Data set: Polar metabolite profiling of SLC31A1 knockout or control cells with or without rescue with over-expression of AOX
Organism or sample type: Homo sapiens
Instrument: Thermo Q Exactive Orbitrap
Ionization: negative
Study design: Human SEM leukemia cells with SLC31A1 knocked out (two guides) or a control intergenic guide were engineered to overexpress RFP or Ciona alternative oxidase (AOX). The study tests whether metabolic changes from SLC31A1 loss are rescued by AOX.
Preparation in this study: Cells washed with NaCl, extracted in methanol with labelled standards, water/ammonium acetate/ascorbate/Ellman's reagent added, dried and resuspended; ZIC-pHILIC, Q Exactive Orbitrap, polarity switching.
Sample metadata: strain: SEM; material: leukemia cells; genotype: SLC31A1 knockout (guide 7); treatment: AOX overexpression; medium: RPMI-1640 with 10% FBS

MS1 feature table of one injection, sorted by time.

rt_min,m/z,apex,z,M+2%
18.02,285.990,1.1e5,-,-
18.02,351.962,1.0e5,-,-
18.02,161.952,9.1e4,-,-
18.02,349.390,7.6e4,-,-
18.05,171.961,9.1e5,-,-
18.05,123.971,3.6e5,-,-
18.05,163.015,2.3e5,-,-
18.07,825.064,2.6e5,-,-
18.07,188.948,2.1e5,-,-
18.07,211.953,2.0e5,-,-
18.07,840.764,1.6e5,-,-
18.07,266.929,1.4e5,-,-
18.07,369.386,9.3e4,-,-
18.07,246.943,9.2e4,-,-
18.09,966.019,2.1e5,-,-
18.09,171.103,1.4e5,-,-
18.09,268.974,1.1e5,-,-
18.09,760.762,1.1e5,-,-
18.09,305.920,9.8e4,-,-
18.12,228.014,1.2e5,-,-
18.12,166.015,7.5e4,-,-
18.14,83.014,1.1e5,-,-
18.14,898.711,9.1e4,-,-
18.14,182.005,8.9e4,-,-
18.14,600.818,7.3e4,-,-
18.17,127.004,2.8e5,-,-
18.19,124.002,3.6e5,-,-
18.19,162.954,3.2e5,-,-
18.19,227.022,1.6e5,-,-
18.19,180.958,1.1e5,-,-
18.19,767.754,9.8e4,-,-
18.19,673.799,7.2e4,-,-
18.22,799.732,1.7e5,-,-
18.22,567.802,1.7e5,-,-
18.24,587.799,1.2e5,-,-
18.24,673.771,2.4e5,1,-
18.24,885.700,1.3e5,-,-
18.24,376.870,8.5e4,-,-
18.24,376.372,7.3e4,-,-
18.24,161.036,7.2e4,-,-
18.26,693.767,2.6e5,1,-
18.27,946.672,2.7e5,-,-
18.27,640.783,2.7e5,-,-
18.27,620.787,2.7e5,1,-
18.27,726.752,2.3e5,-,-
18.27,746.747,2.3e5,-,-
18.27,852.717,2.1e5,-,-
18.27,832.716,1.8e5,-,-
18.27,779.736,1.6e5,-,-
18.27,905.697,1.1e5,-,-
18.27,564.800,7.4e4,-,-
18.27,865.377,7.1e4,-,-
18.29,681.758,1.4e5,-,-
18.29,351.875,7.5e4,-,-
18.29,456.835,1.2e6,1,-
18.29,522.807,7.2e5,1,8
18.29,355.874,7.2e5,-,-
18.29,408.856,7.0e5,1,-
18.29,628.774,6.2e5,1,12
18.29,375.870,5.3e5,-,-
18.29,562.801,4.9e5,1,-
18.29,840.707,4.5e5,-,-
18.29,734.739,3.9e5,1,-
18.29,162.968,1.9e5,-,-
18.29,668.766,1.6e5,-,-
18.29,418.840,1.6e5,-,-
18.29,352.869,1.5e5,-,-
18.29,701.753,1.3e5,-,-
18.29,461.838,1.1e5,-,-
18.29,787.722,9.6e4,-,-
18.29,807.718,9.3e4,-,-
18.29,498.846,8.5e4,-,-
18.29,860.702,8.1e4,-,-
18.29,325.926,7.7e4,-,-
18.31,648.770,1.3e5,-,-
18.31,392.882,1.2e5,-,-
18.32,754.737,1.4e5,-,-
18.32,709.740,1.2e5,-,-
18.32,595.786,1.2e5,-,-
18.32,417.845,1.2e5,-,-
18.32,818.715,8.9e4,-,-
18.32,415.859,8.8e4,-,-
18.32,206.929,7.2e4,-,-
18.34,432.874,1.0e5,-,-
18.34,575.790,7.2e4,1,-
18.34,856.681,2.5e5,-,-
18.34,326.909,1.4e5,-,-
18.34,309.894,1.4e5,-,-
18.34,962.646,1.2e5,-,-
18.34,689.744,1.2e5,1,-
18.34,288.896,1.1e5,-,-
18.34,272.901,9.7e4,-,-
18.34,762.725,9.6e4,-,-
18.34,684.742,9.2e4,-,-
18.34,795.710,8.1e4,-,-
18.34,246.910,7.9e4,-,-
18.34,815.705,7.4e4,-,-
18.34,803.696,7.0e4,-,-
18.36,383.857,1.4e5,1,-
18.36,636.760,1.1e5,1,-
18.36,656.757,8.3e4,-,-
18.36,697.732,7.5e4,1,-
18.37,363.861,2.5e5,-,-
18.37,750.715,2.3e5,1,-
18.37,245.910,1.3e5,-,-
18.37,742.724,9.9e4,-,-
18.37,469.825,8.2e4,-,-
18.37,583.777,7.3e4,-,-
18.37,603.773,6.8e4,-,-
18.39,538.780,3.2e5,-,-
18.39,578.775,2.1e5,-,-
18.39,269.901,1.7e5,-,-
18.39,311.881,1.1e5,-,-
18.39,472.809,5.1e5,-,-
18.39,246.904,3.5e5,-,-
18.39,644.748,2.8e5,-,-
18.39,284.899,2.8e5,-,-
18.39,312.876,2.2e5,-,-
18.39,285.933,1.8e5,-,-
18.39,434.815,1.0e5,-,-
18.39,717.727,8.6e4,-,-
18.39,611.763,8.3e4,-,-
18.39,770.712,8.2e4,-,-
18.39,664.744,7.9e4,-,-
18.39,162.968,7.9e4,-,-
18.39,485.799,7.7e4,-,-
18.39,758.702,7.4e4,-,-
18.41,477.812,7.0e4,-,-
18.42,432.817,9.4e5,-,-
18.42,424.830,2.5e5,1,-
18.42,180.933,2.5e5,-,-
18.42,286.917,2.1e5,-,-
18.42,220.945,2.0e5,-,-
18.42,872.655,1.4e5,-,-
18.42,342.884,1.1e5,-,-
18.42,978.620,1.0e5,-,-
18.42,156.952,9.0e4,-,-
18.42,725.715,7.9e4,-,-
18.42,219.961,7.3e4,-,-
18.44,326.852,1.5e6,1,14
18.44,366.845,1.0e6,-,-
18.44,391.843,9.9e4,-,-
18.44,302.891,8.6e4,-,-
18.44,672.731,7.1e4,1,-
18.44,285.875,7.0e4,-,-
18.44,474.807,6.9e4,-,-
18.44,180.952,1.4e5,-,-
18.44,594.748,1.3e5,-,-
18.44,184.930,1.3e5,-,-
18.44,304.870,7.7e4,-,-
18.44,619.750,7.6e4,1,-
18.44,379.835,6.9e4,-,-
18.44,774.675,6.8e4,-,-
18.46,652.735,9.4e4,-,-
18.47,72.970,7.7e5,-,-
18.47,161.958,2.7e5,-,-
18.47,262.878,2.5e5,-,-
18.47,554.756,2.3e5,1,-
18.47,140.940,2.1e5,-,-
18.47,660.721,1.8e5,1,-
18.47,368.843,1.5e5,-,-
18.47,119.002,1.3e5,-,-
18.47,371.848,1.2e5,1,-
18.47,888.628,1.1e5,-,-
18.47,344.824,1.1e5,-,-
18.47,203.930,9.3e4,-,-
18.47,141.974,8.0e4,-,-
18.47,610.724,7.9e4,-,-
18.47,680.721,7.8e4,-,-
18.47,206.918,7.1e4,-,-
18.47,501.772,6.8e4,-,-
18.49,139.976,1.0e6,-,-
18.49,160.950,8.9e5,-,-
18.49,198.906,3.2e5,-,-
18.49,766.689,1.4e5,-,-
18.49,200.942,1.2e5,-,-
18.49,782.663,1.2e5,-,-
18.49,607.737,8.9e4,1,-
18.49,599.751,7.9e4,1,-
18.49,493.785,7.5e4,-,-
18.49,798.637,6.8e4,-,-
18.52,448.791,4.5e5,-,-
18.52,276.854,3.8e5,-,-
18.52,222.886,3.7e5,-,-
18.52,236.862,3.2e5,-,-
18.52,194.908,2.8e5,-,-
18.52,488.783,2.7e5,-,-
18.52,464.764,1.5e5,-,-
18.52,570.730,1.1e5,-,-
18.52,398.793,1.1e5,-,-
18.52,450.788,9.9e4,-,-
18.52,504.757,9.9e4,-,-
18.52,278.852,7.8e4,-,-
18.52,627.736,7.6e4,-,-
18.52,238.860,6.8e4,-,-
18.52,668.708,6.8e4,-,-
18.54,342.826,4.4e5,-,-
18.54,382.819,4.1e5,1,22
18.54,358.800,8.2e4,-,-
18.54,95.986,1.2e6,-,-
